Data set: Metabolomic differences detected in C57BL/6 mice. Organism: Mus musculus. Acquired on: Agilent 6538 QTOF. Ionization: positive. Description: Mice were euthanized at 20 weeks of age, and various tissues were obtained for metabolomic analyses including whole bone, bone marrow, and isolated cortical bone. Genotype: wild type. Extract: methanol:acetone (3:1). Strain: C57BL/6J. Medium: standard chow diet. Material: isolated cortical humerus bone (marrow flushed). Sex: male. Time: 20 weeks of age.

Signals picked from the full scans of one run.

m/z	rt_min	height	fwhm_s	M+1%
116.102	9.79	1.3e3	10	-
217.103	9.81	4.4e3	25	-
295.147	9.81	2.3e3	128	-
353.263	9.81	1.4e3	53	-
164.925	9.83	1.5e3	14	-
182.958	9.83	1.2e3	16	-
231.905	9.88	3.4e3	27	-
116.947	9.90	1.5e3	18	-
501.014	9.90	1.5e3	10	-
289.119	9.90	1.3e3	19	-
152.897	9.90	1.2e3	14	-
500.765	9.92	2.1e3	4	-
134.887	9.92	1.4e3	29	-
200.852	9.92	1.3e3	18	-
158.959	9.95	2.3e3	27	-
128.960	9.97	2.3e3	16	-
172.861	9.97	1.8e3	45	-
305.148	9.97	1.8e3	10	-
139.100	9.99	2.4e3	59	-
126.089	9.99	1.6e3	38	-
111.940	10.02	3.7e3	29	-
213.881	10.02	2.2e3	34	-
674.703	10.04	1.6e3	10	-
161.101	10.04	1.4e3	45	-
232.886	10.04	1.3e3	34	-
178.884	10.06	1.2e3	46	-
511.775	10.08	1.7e3	11	-
179.904	10.13	1.4e3	53	-
198.125	10.13	1.2e3	16	-
353.256	10.13	1.2e3	7	-
172.856	10.15	1.7e3	35	-
175.915	10.15	1.4e3	82	-
523.032	10.17	2.2e3	7	-
241.877	10.20	2.3e3	26	-
689.709	10.20	1.0e3	7	-
265.881	10.22	1.2e3	48	-
349.176	10.22	1.0e3	41	-
173.076	10.22	1.0e3	41	-
198.121	10.24	1.1e3	7	-
250.174	10.24	1.1e3	57	-
161.977	10.29	2.0e3	133	-
272.873	10.29	1.2e3	22	-
217.097	10.31	4.3e3	14	-
116.947	10.31	1.3e3	33	-
175.118	10.31	1.2e3	26	-
198.125	10.33	1.8e3	7	-
231.905	10.38	3.8e3	80	-
305.154	10.38	1.8e3	46	-
123.962	10.40	3.9e3	10	-
200.852	10.40	1.9e3	37	-
114.088	10.40	1.3e3	20	-
166.133	10.42	2.1e3	18	-
148.906	10.45	1.0e3	7	-
115.956	10.47	3.9e3	35	-
126.961	10.47	3.0e3	12	-
353.263	10.47	1.4e3	35	-
146.077	10.49	1.3e3	12	-
545.044	10.51	2.2e3	5	-
133.072	10.51	1.1e3	35	-
149.935	10.51	1.1e3	82	-
285.271	10.56	1.5e3	16	-
144.923	10.56	1.3e3	22	-
132.099	10.56	1.2e3	8	-
213.886	10.58	1.9e3	44	-
128.948	10.61	1.9e3	34	-
116.928	10.61	1.3e3	15	-
204.884	10.63	3.0e3	64	-
555.798	10.63	2.0e3	10	-
556.052	10.63	1.5e3	7	-
437.183	10.63	1.1e3	23	-
213.881	10.65	2.1e3	22	-
104.954	10.65	1.5e3	19	-
164.925	10.70	1.6e3	22	-
124.963	10.72	5.9e3	105	-
139.104	10.74	2.1e3	52	-
157.886	10.74	1.7e3	29	-
174.874	10.74	1.4e3	35	-
104.104	10.76	1.2e3	22	-
278.886	10.76	1.1e3	14	-
175.118	10.79	1.3e3	14	-
111.940	10.81	4.0e3	53	-
126.089	10.81	1.1e3	12	-
143.995	10.83	3.7e3	71	-
172.861	10.83	1.2e3	7	-
215.119	10.83	1.2e3	19	-
118.919	10.86	6.7e3	775	-
137.962	10.86	3.7e3	49	-
217.103	10.86	3.6e3	19	17
226.152	10.86	1.9e3	11	-
152.901	10.86	1.2e3	23	-
116.102	10.86	1.0e3	26	-
136.927	10.88	6.7e3	417	-
193.923	10.88	1.4e3	7	-
143.991	10.90	2.3e3	11	-
285.271	10.90	2.1e3	14	-
578.063	10.92	1.5e3	8	-
353.263	10.97	2.2e3	79	-
134.891	10.97	1.4e3	33	-
198.125	11.04	1.1e3	31	-
166.128	11.06	1.4e3	10	-
132.063	11.06	1.1e3	19	-
240.839	11.08	1.5e3	38	-
158.972	11.08	1.1e3	10	-
197.910	11.10	1.7e3	44	-
588.824	11.10	1.3e3	8	-
157.891	11.13	1.4e3	25	-
114.914	11.15	3.5e3	56	-
214.915	11.17	5.3e3	110	-
166.133	11.17	1.7e3	29	-
282.897	11.17	1.1e3	16	-
164.925	11.20	1.8e3	8	-
600.076	11.22	2.3e3	8	-
128.956	11.22	1.5e3	8	-
114.955	11.24	2.9e3	23	-
305.154	11.24	1.8e3	53	-
137.958	11.26	2.8e3	12	-
161.101	11.26	1.2e3	20	-
217.097	11.29	4.4e3	35	-
285.276	11.29	1.8e3	11	-
126.089	11.29	1.3e3	18	-
107.070	11.29	1.2e3	8	-
285.271	11.31	1.6e3	12	-
213.881	11.31	1.5e3	18	-
179.904	11.33	1.1e3	76	-
611.332	11.33	1.0e3	10	-
217.103	11.35	3.9e3	35	-
116.928	11.35	1.7e3	23	-
115.956	11.38	2.5e3	10	-
126.961	11.40	3.1e3	44	-
215.119	11.40	1.1e3	29	-
157.891	11.42	1.2e3	20	-
272.873	11.42	1.1e3	50	-
143.991	11.45	2.7e3	12	-
158.959	11.45	1.4e3	31	-
437.190	11.45	1.1e3	18	-
1521.951	11.47	1.1e3	106	-
622.587	11.49	1.3e3	5	-
289.119	11.49	1.2e3	59	-
621.841	11.51	1.1e3	14	-
111.943	11.54	2.6e3	20	-
115.975	11.54	2.4e3	8	-
324.886	11.54	1.3e3	46	-
134.891	11.54	1.1e3	18	-
137.102	11.56	3.1e3	22	-
174.874	11.58	1.2e3	53	-
137.958	11.60	2.8e3	29	-
130.998	11.60	2.4e3	151	-
633.097	11.63	1.2e3	12	-
256.255	11.63	1.1e3	26	-
172.861	11.63	1.0e3	30	-
157.886	11.65	1.6e3	27	-
114.914	11.67	2.9e3	16	-
259.108	11.67	1.1e3	26	-
143.995	11.70	2.9e3	26	-
139.104	11.70	2.1e3	38	-
111.940	11.74	2.7e3	45	-
213.886	11.74	1.9e3	53	-
644.100	11.74	1.4e3	7	-
107.070	11.74	1.3e3	12	-
220.880	11.76	1.5e3	15	-
128.948	11.79	1.8e3	49	-
120.078	11.79	1.5e3	23	-
258.247	11.83	1.0e3	10	-
305.154	11.85	1.7e3	11	-
240.839	11.85	1.1e3	12	-
126.089	11.85	1.1e3	11	-
285.271	11.88	2.4e3	15	-
1221.975	11.88	1.3e3	129	35
220.932	11.90	1.2e3	8	-
148.105	11.92	1.7e3	12	-
198.121	11.92	1.1e3	8	-
142.970	11.94	2.9e3	11	-
289.119	11.94	1.6e3	48	-
148.906	11.99	1.1e3	57	-
120.968	12.01	2.9e3	8	-
231.905	12.01	2.8e3	14	-
137.106	12.04	3.6e3	37	-
123.962	12.06	2.9e3	25	-
126.961	12.06	2.2e3	10	-
666.112	12.06	1.9e3	11	-
257.828	12.08	1.2e3	30	-
110.067	12.10	1.4e3	53	-
197.910	12.13	1.7e3	50	-
104.104	12.13	1.2e3	8	-
137.962	12.15	2.9e3	79	-
160.176	12.15	1.5e3	42	-
677.126	12.15	1.3e3	8	-
240.839	12.15	1.1e3	20	-
172.861	12.15	1.1e3	8	-
161.106	12.15	1.0e3	16	-
142.974	12.17	3.7e3	147	-
114.914	12.17	2.3e3	15	-
239.234	12.17	1.2e3	29	-
231.900	12.19	2.2e3	16	-
184.883	12.24	4.5e3	257	-
217.097	12.24	3.6e3	23	16
143.995	12.26	2.9e3	83	-
158.959	12.26	1.6e3	18	-
297.158	12.26	1.2e3	34	-
174.143	12.29	3.1e3	159	-
